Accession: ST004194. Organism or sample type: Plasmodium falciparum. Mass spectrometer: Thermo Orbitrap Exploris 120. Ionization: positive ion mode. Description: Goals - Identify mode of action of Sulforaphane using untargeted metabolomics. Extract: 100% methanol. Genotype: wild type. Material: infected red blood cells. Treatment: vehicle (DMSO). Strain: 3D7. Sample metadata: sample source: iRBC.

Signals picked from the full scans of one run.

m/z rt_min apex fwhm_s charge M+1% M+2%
74.096 0.09 6.1e5 5 - - -
81.045 0.23 1.9e6 11 - - -
162.149 0.26 1.4e6 10 - - -
74.096 0.28 6.6e5 13 - - -
340.273 0.31 4.7e5 30 - - -
453.310 0.31 2.2e5 10 - - -
81.045 0.32 2.0e6 5 - - -
162.149 0.37 1.8e6 6 - - -
453.316 0.37 3.2e5 99 - - -
679.550 0.40 4.3e5 6 - - -
171.113 0.46 1.4e6 27 - - -
100.112 0.46 5.3e5 16 - - -
340.246 0.46 5.1e5 36 - - -
162.149 0.48 2.2e6 11 - - -
144.982 0.48 1.8e6 12 - - -
163.152 0.52 2.8e5 20 - - -
90.091 0.55 1.3e6 13 - - -
74.096 0.60 6.6e5 18 - - -
75.613 0.67 1.0e6 9 - - -
162.149 0.71 2.2e6 8 - - -
81.045 0.72 2.3e6 30 - - -
104.107 0.75 3.9e5 14 - - -
75.613 0.77 9.9e5 6 - - -
100.112 0.77 5.3e5 16 - - -
679.550 0.77 4.0e5 9 1 43 -
227.169 0.77 3.1e5 16 - - -
171.113 0.83 1.4e6 13 - - -
75.613 0.83 9.8e5 15 - - -
144.982 0.84 2.1e6 14 1 5 -
340.273 0.90 4.0e5 16 2 48 -
679.550 0.93 3.7e5 15 - - -
340.246 0.98 4.6e5 33 2 44 -
227.169 1.00 3.4e5 60 - - -
340.241 1.01 2.3e5 13 - - -
88.076 1.04 8.5e5 13 - - -
227.168 1.04 3.5e5 22 - - -
171.113 1.09 1.3e6 5 - - -
679.550 1.15 3.6e5 10 - - -
340.273 1.18 4.3e5 60 2 47 -
75.613 1.19 9.6e5 16 - - -
